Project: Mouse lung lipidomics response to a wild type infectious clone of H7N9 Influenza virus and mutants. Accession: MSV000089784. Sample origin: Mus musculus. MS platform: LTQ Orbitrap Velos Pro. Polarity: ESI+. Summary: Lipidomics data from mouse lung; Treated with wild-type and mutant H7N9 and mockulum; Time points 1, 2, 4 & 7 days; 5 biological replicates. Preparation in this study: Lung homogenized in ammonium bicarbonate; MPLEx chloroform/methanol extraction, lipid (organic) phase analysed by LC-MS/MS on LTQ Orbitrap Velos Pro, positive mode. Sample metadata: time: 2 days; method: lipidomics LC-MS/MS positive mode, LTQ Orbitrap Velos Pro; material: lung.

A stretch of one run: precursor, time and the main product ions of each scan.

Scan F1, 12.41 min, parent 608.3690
strong (>30%): 546.858 591.440
medium (5-30%): 507.368 509.394 510.347 541.221 545.389 548.360 563.163 590.303

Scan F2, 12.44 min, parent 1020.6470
strong (>30%): 531.254 880.862 1002.884
medium (5-30%): 533.399 551.348 595.210 885.097 899.607 922.476 990.616

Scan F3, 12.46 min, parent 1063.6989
strong (>30%): 507.272 555.443 753.221 901.226 971.679 1017.596 1019.558 1021.836 1028.371 1045.815

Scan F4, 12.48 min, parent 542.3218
strong (>30%): 524.341
medium (5-30%): 184.041 525.399
weak (<5%): 497.290

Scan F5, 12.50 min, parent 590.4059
strong (>30%): 573.466
medium (5-30%): 533.239 545.405 572.158 582.139
weak (<5%): 291.195 450.403 485.456 527.365 549.288

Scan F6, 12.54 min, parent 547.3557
strong (>30%): 196.090 203.143 287.301 348.272 375.162 376.173 405.315 431.221 432.230 502.280

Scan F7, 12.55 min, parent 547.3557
strong (>30%): 502.275
medium (5-30%): 405.324 487.436 488.283 529.360 530.417 538.378
weak (<5%): 362.321 455.189 489.326

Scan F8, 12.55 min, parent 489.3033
strong (>30%): 376.175 377.178
medium (5-30%): 320.112 321.114 375.173 433.241
weak (<5%): 319.110 432.238

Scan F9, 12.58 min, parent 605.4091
strong (>30%): 547.375
medium (5-30%): 546.384 560.384
weak (<5%): 265.157 361.283 545.241 559.414

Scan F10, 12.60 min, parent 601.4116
strong (>30%): 450.302 488.373 495.341 502.320 541.180 544.495 556.476 565.375 583.378 584.487

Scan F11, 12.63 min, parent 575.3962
strong (>30%): 471.145 488.436 490.447 530.451 557.389 575.395
medium (5-30%): 487.524 529.385 533.563 558.325

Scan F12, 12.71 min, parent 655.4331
strong (>30%): 545.355 597.401 599.361
medium (5-30%): 371.337 470.370 607.214 610.239 611.025 619.292 637.378

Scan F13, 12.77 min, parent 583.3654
strong (>30%): 520.249 525.241 538.280 565.381
medium (5-30%): 482.271 512.804 523.756 527.257 547.426 574.678

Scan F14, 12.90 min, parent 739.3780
strong (>30%): 554.520 636.096 641.611 678.657 721.395
medium (5-30%): 658.169 679.651 681.168 695.250 704.588

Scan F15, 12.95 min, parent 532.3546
strong (>30%): 487.257
medium (5-30%): 431.210 515.362
weak (<5%): 488.001

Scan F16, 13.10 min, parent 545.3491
strong (>30%): 482.361 485.526 500.475 527.158
medium (5-30%): 409.126 487.430 499.721 501.449 510.302 528.376

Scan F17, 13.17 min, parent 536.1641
strong (>30%): 149.045 281.051 299.061 415.036
medium (5-30%): 167.055 221.084 223.063 341.017 344.976 359.028

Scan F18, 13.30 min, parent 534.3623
strong (>30%): 376.175 377.178 432.237 433.240
medium (5-30%): 195.002 375.171 489.302
weak (<5%): 320.112 321.114 534.361

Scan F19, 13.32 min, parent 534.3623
strong (>30%): 489.281
medium (5-30%): 432.205 433.232 488.282
weak (<5%): 490.011 516.258 517.334

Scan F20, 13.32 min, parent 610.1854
strong (>30%): 221.084 285.009 355.069
medium (5-30%): 149.045 239.094 266.999 281.051 299.062 400.984 415.036

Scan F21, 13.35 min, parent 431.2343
strong (>30%): 98.984 208.953 375.172
medium (5-30%): 210.950 319.109 320.919 343.016 361.027
weak (<5%): 149.045 318.925

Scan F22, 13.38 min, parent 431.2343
strong (>30%): 320.940 375.173
medium (5-30%): 208.955 318.899 343.057 413.208
weak (<5%): 237.135 311.300 322.045 386.336

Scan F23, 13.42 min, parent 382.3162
strong (>30%): 103.045 175.078 337.196
medium (5-30%): 319.214 322.176 364.346 365.250
weak (<5%): 323.037 338.062 345.954

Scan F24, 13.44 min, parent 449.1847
strong (>30%): 242.966
medium (5-30%): 146.929 404.243 417.165
weak (<5%): 164.973 313.244 361.062 403.308

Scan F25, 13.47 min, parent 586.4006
strong (>30%): 523.304 569.453
medium (5-30%): 273.103 405.365 442.207 487.278 505.238 511.247 541.460 568.275

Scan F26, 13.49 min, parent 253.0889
strong (>30%): 210.973 235.193
medium (5-30%): 59.058 168.904 175.126 193.236 195.030 197.052 207.264 225.247

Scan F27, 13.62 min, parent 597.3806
strong (>30%): 524.542 539.447 552.418 579.338 580.344
medium (5-30%): 356.169 534.329 537.145 541.242 553.307

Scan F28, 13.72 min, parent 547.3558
strong (>30%): 133.085 203.143 292.236 375.171 405.316 502.277
medium (5-30%): 165.088 218.168 247.208 376.174

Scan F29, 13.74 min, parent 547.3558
strong (>30%): 487.271 502.297 529.323 530.381
medium (5-30%): 362.292 484.346 488.384 501.363
weak (<5%): 405.395 489.379

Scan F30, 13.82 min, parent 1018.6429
strong (>30%): 531.261 532.353
medium (5-30%): 533.123 934.437 952.071
weak (<5%): 720.661 857.947 897.636 938.888 1001.437

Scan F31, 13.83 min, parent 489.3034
strong (>30%): 376.175 377.178
medium (5-30%): 319.108 320.112 321.114 375.172 433.242
weak (<5%): 432.234

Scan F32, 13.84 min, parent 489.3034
strong (>30%): 432.289 433.234
medium (5-30%): 376.194 377.201 433.879
weak (<5%): 431.362

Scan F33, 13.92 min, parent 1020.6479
strong (>30%): 462.323 531.401 532.337 649.555 781.699 919.597 920.919 946.616 960.409 984.754

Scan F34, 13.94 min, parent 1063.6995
strong (>30%): 496.533 515.518 531.339 569.509 570.385 707.209 779.295 972.661 997.609 1020.692

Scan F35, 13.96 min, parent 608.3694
strong (>30%): 507.339 563.402 590.350 591.427 608.372
medium (5-30%): 510.545 533.381 545.366 548.306 550.400

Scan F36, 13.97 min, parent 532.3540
strong (>30%): 375.172 431.234
medium (5-30%): 487.296 532.354
weak (<5%): 319.108

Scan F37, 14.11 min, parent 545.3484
strong (>30%): 184.073 185.077
medium (5-30%): 133.086 186.078 247.206 273.113 431.213
weak (<5%): 399.432 419.072 445.212

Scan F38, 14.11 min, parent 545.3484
strong (>30%): 501.450 528.336 529.415
medium (5-30%): 184.034 185.144 186.081 445.285 487.401 526.425
weak (<5%): 531.218

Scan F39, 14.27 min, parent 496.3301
strong (>30%): 104.107 184.073 185.077
medium (5-30%): 105.110 186.077 478.319 496.330
weak (<5%): 125.000 313.264 435.187

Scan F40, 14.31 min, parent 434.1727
strong (>30%): 98.984 149.045 223.063 281.052
medium (5-30%): 297.082 299.061 333.136 355.069 377.092 389.194

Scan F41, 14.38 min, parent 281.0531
strong (>30%): 221.069 263.159
medium (5-30%): 207.132 239.091 245.258 262.247 264.085
weak (<5%): 125.095 149.137 225.149

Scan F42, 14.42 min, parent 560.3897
strong (>30%): 183.990 502.418 515.326 542.344 543.382
medium (5-30%): 450.256 479.378 497.432 499.233 500.433

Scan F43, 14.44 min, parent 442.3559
strong (>30%): 144.969 239.171 383.265 397.253
medium (5-30%): 221.249 245.219 263.238 271.186 379.319 424.355

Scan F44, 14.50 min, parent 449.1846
strong (>30%): 243.004 313.268
medium (5-30%): 146.957 404.225 417.183
weak (<5%): 154.929 165.066 393.076 403.326

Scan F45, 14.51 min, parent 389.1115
strong (>30%): 326.326 333.139 344.213 371.171
medium (5-30%): 167.021 277.133 279.028 313.169 332.136 372.010

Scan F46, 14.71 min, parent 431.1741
strong (>30%): 271.143 318.931 320.878 335.112 375.068 431.172
medium (5-30%): 215.044 241.111 279.050 343.019

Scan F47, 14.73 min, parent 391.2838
strong (>30%): 113.039 148.971 279.137
medium (5-30%): 71.103 166.972 261.053 373.302
weak (<5%): 335.201 346.269

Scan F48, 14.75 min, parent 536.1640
strong (>30%): 149.045 281.051 299.062 415.036
medium (5-30%): 167.055 184.073 221.084 341.018 344.976 359.028

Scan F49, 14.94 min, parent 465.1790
strong (>30%): 331.130 377.091 387.193 433.153
medium (5-30%): 117.010 255.170 321.028 369.182 409.117 465.184

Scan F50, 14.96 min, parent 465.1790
strong (>30%): 387.188 433.165
medium (5-30%): 255.149 409.097 447.366 448.132
weak (<5%): 331.054 388.181 434.297 446.500

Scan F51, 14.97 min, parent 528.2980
strong (>30%): 387.280
medium (5-30%): 125.000 181.026 182.029 385.273 386.277
weak (<5%): 93.070 119.086 131.086 356.286

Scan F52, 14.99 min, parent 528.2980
strong (>30%): 510.251
medium (5-30%): 385.251 386.256 387.249 510.927
weak (<5%): 467.114 508.376

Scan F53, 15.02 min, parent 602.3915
strong (>30%): 544.413 584.399
medium (5-30%): 525.297 539.459 542.551 543.317 585.522 594.410
weak (<5%): 504.454 545.458

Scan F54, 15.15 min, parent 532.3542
strong (>30%): 375.172 431.234
medium (5-30%): 319.110 487.297
weak (<5%): 532.352

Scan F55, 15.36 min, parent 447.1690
strong (>30%): 335.115 391.076
medium (5-30%): 141.033 215.068 222.994 259.002 271.118 279.055 289.085 431.091

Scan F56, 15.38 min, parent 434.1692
strong (>30%): 388.996
medium (5-30%): 297.028 322.858 371.045
weak (<5%): 321.012 377.051 378.111

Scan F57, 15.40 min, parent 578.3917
strong (>30%): 520.298
medium (5-30%): 437.288 504.139 515.335 523.270 530.338 533.379 548.504 560.312 561.361

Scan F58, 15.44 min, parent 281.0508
strong (>30%): 221.057 245.140 263.162
medium (5-30%): 169.127 235.156 239.050 262.221 264.173
weak (<5%): 125.036 246.222

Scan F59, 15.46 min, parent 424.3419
strong (>30%): 245.184 255.122 263.228 269.191 283.164 361.308 365.212 379.194 406.232 407.264

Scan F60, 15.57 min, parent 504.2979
strong (>30%): 486.324 487.329
medium (5-30%): 361.364 362.305 363.300
weak (<5%): 443.264 444.291 445.330 459.375 484.308

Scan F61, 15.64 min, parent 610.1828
strong (>30%): 184.073 285.009 355.069
medium (5-30%): 149.045 221.084 239.094 281.051 299.061 400.984 415.036

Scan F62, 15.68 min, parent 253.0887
strong (>30%): 211.001 235.217
medium (5-30%): 169.036 177.078 193.023 194.987 197.191 207.203 217.217
weak (<5%): 151.116

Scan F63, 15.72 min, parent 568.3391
strong (>30%): 550.361
medium (5-30%): 183.992 505.386 523.344 551.109
weak (<5%): 481.340 509.375

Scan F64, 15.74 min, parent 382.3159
strong (>30%): 103.024 175.033 337.181
medium (5-30%): 322.194 324.175 346.393 364.199 365.267
weak (<5%): 165.095 338.154

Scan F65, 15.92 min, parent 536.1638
strong (>30%): 149.045 281.051 299.061 415.036
medium (5-30%): 167.055 184.073 221.084 223.063 344.976 359.028

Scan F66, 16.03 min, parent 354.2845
strong (>30%): 103.096 175.047 337.233
medium (5-30%): 267.008 309.127 336.257

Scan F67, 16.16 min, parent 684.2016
strong (>30%): 221.084 225.043 341.017 355.069 359.028 429.088
medium (5-30%): 149.045 239.094 285.009 299.062

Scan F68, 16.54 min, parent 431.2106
strong (>30%): 431.211
medium (5-30%): 98.984 208.953 225.044 225.067
weak (<5%): 95.026 161.072 210.950 337.192 361.026

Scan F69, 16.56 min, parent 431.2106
strong (>30%): 224.983 318.925 320.939
medium (5-30%): 161.071 208.873 337.230 342.983 375.241 386.313 413.335

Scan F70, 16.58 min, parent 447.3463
strong (>30%): 141.116 289.057 391.077 431.024
medium (5-30%): 85.085 99.090 148.935 307.109 353.225 429.286

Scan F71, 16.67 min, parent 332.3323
strong (>30%): 119.097 212.226
medium (5-30%): 214.216 269.169 287.104 314.269 315.232
weak (<5%): 169.181 213.084 240.301

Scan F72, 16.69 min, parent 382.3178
strong (>30%): 103.041 175.072
medium (5-30%): 321.224 337.124 364.275 365.326
weak (<5%): 308.234 322.153 327.210 338.206

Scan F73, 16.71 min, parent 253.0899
strong (>30%): 195.058 211.012 217.237 235.200
medium (5-30%): 137.151 169.045 193.065 197.154 207.201 236.261

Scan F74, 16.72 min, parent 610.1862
strong (>30%): 355.069
medium (5-30%): 149.045 184.073 221.084 239.094 281.051 285.009 299.061 400.984 415.036

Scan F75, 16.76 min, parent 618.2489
strong (>30%): 305.974
medium (5-30%): 306.872 549.396 573.491 600.351 601.442
weak (<5%): 346.068 520.459 555.425

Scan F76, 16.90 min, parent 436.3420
strong (>30%): 98.984 100.112 149.023 264.268
medium (5-30%): 97.064 164.102 280.946 282.278 303.952 436.346

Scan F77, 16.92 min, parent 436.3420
strong (>30%): 391.287
medium (5-30%): 307.253 418.241
weak (<5%): 282.266 322.724 325.056 373.374 376.414 392.179 419.339

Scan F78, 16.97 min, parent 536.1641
strong (>30%): 149.045 281.051 299.062 415.036
medium (5-30%): 167.055 221.084 223.063 341.018 344.976 359.028

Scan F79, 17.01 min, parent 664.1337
strong (>30%): 479.415 518.457 608.456 621.527 646.494 647.477
medium (5-30%): 184.043 606.563 618.426 645.534

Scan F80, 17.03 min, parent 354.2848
strong (>30%): 103.043 175.052 337.211
medium (5-30%): 309.251 336.245
weak (<5%): 175.870 267.003

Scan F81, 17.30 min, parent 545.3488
strong (>30%): 104.107 184.073
medium (5-30%): 105.110 146.982 185.077 486.264 527.334
weak (<5%): 124.977 309.347 437.669

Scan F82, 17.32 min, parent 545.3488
strong (>30%): 500.430 527.373 528.434
medium (5-30%): 184.064 360.296 464.429 482.280 486.326 499.426 501.355

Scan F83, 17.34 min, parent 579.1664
strong (>30%): 549.161
medium (5-30%): 335.207 433.089 523.092
weak (<5%): 279.103 497.118 561.303 570.532

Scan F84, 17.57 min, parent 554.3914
strong (>30%): 496.355
medium (5-30%): 413.316 491.419 509.461 536.414
weak (<5%): 327.220 495.221 497.197 498.120 537.381

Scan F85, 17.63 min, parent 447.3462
strong (>30%): 141.010 289.026 431.041
medium (5-30%): 85.076 99.123 148.997 307.100 389.289 429.350 447.340

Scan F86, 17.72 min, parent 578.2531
strong (>30%): 321.985 560.301
medium (5-30%): 267.873 488.235 518.339
weak (<5%): 294.091 324.093 520.456 561.517 569.993

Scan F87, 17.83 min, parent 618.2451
strong (>30%): 225.975 305.981 478.355 574.583 600.303
medium (5-30%): 344.041 346.016 558.459 573.415 601.484

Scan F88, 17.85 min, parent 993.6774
strong (>30%): 496.363 497.367 498.335 600.481 601.461
medium (5-30%): 478.378 479.426 480.456 518.295 599.523

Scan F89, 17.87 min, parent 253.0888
strong (>30%): 210.997 235.124
medium (5-30%): 157.109 179.132 192.971 195.074 197.140 207.231 217.235 225.200

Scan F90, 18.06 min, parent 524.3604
strong (>30%): 184.052 506.417
medium (5-30%): 185.028 186.043 339.256 461.213 479.299 505.427
weak (<5%): 496.487 507.533

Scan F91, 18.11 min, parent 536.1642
strong (>30%): 149.045 281.051 299.062 415.036
medium (5-30%): 167.055 221.084 223.063 341.017 344.976 359.029

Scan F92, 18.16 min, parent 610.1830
strong (>30%): 149.045 184.073 221.084 281.051 285.009 299.061 355.069
medium (5-30%): 239.094 344.976 400.983

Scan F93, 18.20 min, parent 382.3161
strong (>30%): 103.037 175.142 337.226 364.331
medium (5-30%): 322.284 365.265
weak (<5%): 101.130 285.320 324.268 347.383

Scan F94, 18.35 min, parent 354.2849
strong (>30%): 103.018 175.056 337.188
medium (5-30%): 309.105 336.288
weak (<5%): 266.978 273.132

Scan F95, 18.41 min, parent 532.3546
strong (>30%): 487.280
medium (5-30%): 391.297 431.220
weak (<5%): 389.381 390.347 487.925 514.358 515.413

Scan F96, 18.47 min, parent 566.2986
strong (>30%): 425.342 503.385 510.283 521.323 548.407 557.542
medium (5-30%): 313.270 463.287 468.546 509.360

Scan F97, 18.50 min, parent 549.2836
strong (>30%): 491.191 531.441
medium (5-30%): 435.237 444.277 451.167 486.462 489.217 493.251 530.629 532.508

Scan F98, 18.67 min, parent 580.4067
strong (>30%): 184.024 522.425 524.267 535.382 562.418
medium (5-30%): 439.515 465.429 466.304 517.428 563.546

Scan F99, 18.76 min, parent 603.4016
strong (>30%): 545.414
medium (5-30%): 462.426 518.330 544.294 558.446 585.291
weak (<5%): 263.329 319.286 540.419 567.367

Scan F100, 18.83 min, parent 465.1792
strong (>30%): 258.939 409.092
medium (5-30%): 212.979 387.154 420.276 433.136 447.311 448.258
weak (<5%): 113.075 446.411

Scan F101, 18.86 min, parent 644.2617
strong (>30%): 626.281
medium (5-30%): 225.972 305.968 504.453 581.368 585.366 600.488 608.262 627.339
weak (<5%): 599.497

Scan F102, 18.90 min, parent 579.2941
strong (>30%): 465.146 523.270 561.388
medium (5-30%): 385.252 438.441 519.339 521.447 534.419 562.411 570.577

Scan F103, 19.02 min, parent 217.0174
strong (>30%): 155.123 157.056 173.166 175.990 199.200
medium (5-30%): 115.068 129.097 161.159 175.113 200.175

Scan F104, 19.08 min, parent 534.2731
strong (>30%): 433.115
medium (5-30%): 478.182 489.077
weak (<5%): 433.805

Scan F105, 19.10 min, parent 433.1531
strong (>30%): 335.211 377.101
medium (5-30%): 215.144 223.070 244.996 271.217 279.134 321.011 322.929
weak (<5%): 377.952

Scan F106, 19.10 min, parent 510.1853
strong (>30%): 184.073
medium (5-30%): 104.107 223.064 301.059 357.067
weak (<5%): 100.112 149.045 225.062 255.233 283.049

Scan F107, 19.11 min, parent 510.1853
strong (>30%): 373.056 447.110 465.098
medium (5-30%): 148.939 222.999 224.982 299.020 371.048 464.261 492.368

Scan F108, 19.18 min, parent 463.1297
strong (>30%): 445.359 446.226
medium (5-30%): 297.242 403.400 418.036 419.395 420.294 427.508 444.367
weak (<5%): 196.977

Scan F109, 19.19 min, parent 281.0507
strong (>30%): 245.217 263.227 264.208
medium (5-30%): 105.083 109.124 165.117 179.141 207.101 239.056 246.128

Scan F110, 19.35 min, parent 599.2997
strong (>30%): 313.283 470.370 536.514 541.187 553.658 554.538 581.279
medium (5-30%): 371.152 539.291 563.303

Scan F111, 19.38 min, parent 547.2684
strong (>30%): 528.422 529.377 530.430
medium (5-30%): 184.065 407.225 484.358 487.376 488.386 491.189 502.340

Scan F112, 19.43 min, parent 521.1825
strong (>30%): 502.492 503.389
medium (5-30%): 183.982 293.110 461.323 463.295 475.456 476.378 489.360 504.408

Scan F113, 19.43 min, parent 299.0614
strong (>30%): 95.085 135.081 249.036 268.264 270.264

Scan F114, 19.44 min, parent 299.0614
strong (>30%): 281.191 283.060
medium (5-30%): 199.059 211.240 225.202 239.221 249.218 253.196 263.291 267.276

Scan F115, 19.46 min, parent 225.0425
strong (>30%): 207.084 208.973
medium (5-30%): 141.111 165.106 166.043 168.846 179.212 183.011 189.163 208.120

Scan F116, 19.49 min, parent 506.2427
strong (>30%): 365.304
medium (5-30%): 446.274
weak (<5%): 95.086 100.112 123.081 387.168

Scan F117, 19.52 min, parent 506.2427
strong (>30%): 365.249 489.192
medium (5-30%): 443.160 461.322 488.355
weak (<5%): 366.113 419.232 433.127 446.327 487.697

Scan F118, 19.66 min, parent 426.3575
strong (>30%): 367.333 381.310
medium (5-30%): 247.237 255.156 265.265 269.170 283.162 297.241 311.254 408.319
